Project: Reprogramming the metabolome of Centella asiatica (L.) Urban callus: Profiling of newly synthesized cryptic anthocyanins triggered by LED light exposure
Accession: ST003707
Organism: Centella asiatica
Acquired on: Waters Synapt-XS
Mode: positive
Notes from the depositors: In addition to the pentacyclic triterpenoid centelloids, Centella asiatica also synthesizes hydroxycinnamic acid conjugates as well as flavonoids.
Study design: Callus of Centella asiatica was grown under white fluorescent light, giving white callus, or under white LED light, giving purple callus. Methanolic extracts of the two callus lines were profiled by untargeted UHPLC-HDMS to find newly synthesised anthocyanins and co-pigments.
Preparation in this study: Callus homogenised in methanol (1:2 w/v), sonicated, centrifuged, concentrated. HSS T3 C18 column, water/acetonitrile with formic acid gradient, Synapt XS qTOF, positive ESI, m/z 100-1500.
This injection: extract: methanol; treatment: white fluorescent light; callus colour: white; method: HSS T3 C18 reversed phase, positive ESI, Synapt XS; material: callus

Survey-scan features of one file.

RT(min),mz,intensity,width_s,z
9.05,447.206,2.3e2,2,-
9.06,505.160,3.6e2,1,-
9.06,548.163,3.0e2,2,-
9.07,163.058,2.2e2,2,-
9.07,375.180,2.3e2,2,-
9.09,533.246,2.4e2,3,-
9.09,799.228,3.6e2,3,1
9.09,354.318,2.2e2,2,-
9.09,605.240,2.2e2,3,-
9.09,536.162,3.3e2,2,-
9.10,508.229,7.1e2,2,1
9.10,501.111,5.6e2,4,1
9.10,193.104,4.3e2,3,-
9.10,328.253,5.8e2,2,-
9.10,979.214,2.2e2,3,1
9.11,533.236,2.7e2,3,-
9.11,259.134,2.2e2,2,-
9.11,567.334,3.9e2,2,-
9.11,430.115,2.4e2,3,-
9.11,979.241,2.2e2,3,-
9.11,567.325,3.9e2,3,-
9.12,404.190,5.1e2,2,1
9.12,290.110,2.8e2,2,-
9.12,414.179,2.4e2,3,-
9.12,368.189,3.9e2,3,-
9.13,409.147,7.4e2,2,-
9.13,369.153,5.4e2,2,-
9.13,373.144,4.5e2,3,-
9.13,404.196,5.6e2,3,1
9.13,722.204,4.3e2,1,-
9.13,536.156,3.2e2,3,-
9.13,414.171,2.5e2,2,-
9.13,302.144,3.2e2,2,1
9.13,200.008,2.6e2,8,-
9.14,354.313,2.3e2,3,-
9.14,567.199,2.9e2,2,-
9.15,567.183,3.2e2,2,-
9.15,722.193,2.8e2,2,-
9.15,722.218,2.6e2,1,-
9.15,381.248,2.6e2,3,-
9.15,354.324,2.1e2,2,-
9.16,650.214,4.3e2,3,1
9.16,209.148,3.4e2,3,-
9.16,280.123,2.3e2,7,-
9.16,549.170,2.3e2,4,-
9.16,536.153,2.6e2,1,-
9.16,487.125,2.5e2,2,-
9.16,401.196,2.3e2,3,-
9.16,187.146,2.1e2,2,-
9.17,421.202,2.5e2,2,1
9.17,687.312,3.7e2,3,1
9.18,650.207,4.1e2,2,-
9.18,522.246,3.4e2,6,-
9.18,243.135,4.6e2,3,-
9.18,493.177,2.1e2,2,-
9.19,353.218,3.1e2,2,-
9.19,224.150,2.9e2,3,-
9.19,566.216,4.1e2,2,1
9.19,381.209,2.1e2,2,-
9.20,290.114,3.6e2,3,-
9.20,231.071,2.5e2,2,-
9.21,476.348,3.6e2,3,-
9.21,500.166,3.1e2,3,1
9.21,477.139,2.5e2,3,-
9.21,536.160,2.7e2,17,-
9.21,660.288,2.6e2,2,-
9.21,476.356,3.8e2,1,-
9.21,472.185,3.3e2,3,1
9.21,660.274,3.2e2,2,-
9.22,548.167,3.6e2,6,2
9.22,389.153,2.5e2,3,-
9.22,600.321,4.3e2,2,1
9.22,660.296,3.3e2,1,-
9.22,472.191,2.8e2,3,1
9.22,177.072,4.5e2,4,-
9.22,267.148,2.2e2,2,-
9.23,605.274,4.2e2,3,1
9.23,354.317,2.9e2,9,-
9.24,922.304,5.8e2,3,1
9.24,247.191,3.5e2,13,-
9.24,503.238,4.9e2,3,1
9.24,479.132,4.2e2,2,1
9.24,649.261,2.8e2,3,-
9.24,923.280,2.1e2,2,1
9.25,736.222,2.4e2,2,1
9.25,660.286,5.7e2,2,-
9.25,417.181,2.4e2,2,-
9.25,765.247,5.2e2,2,-
9.25,765.269,4.1e2,5,-
9.25,505.161,3.4e2,8,2
9.26,171.164,2.8e2,26,-
9.26,548.168,4.4e2,5,-
9.27,515.260,2.1e2,3,-
9.27,224.148,3.3e2,10,-
9.27,427.188,2.8e2,2,-
9.27,417.202,2.5e2,3,-
9.27,261.149,3.2e2,3,-
9.27,279.191,2.9e2,1,-
9.27,417.194,2.8e2,2,-
9.28,505.167,3.0e2,4,-
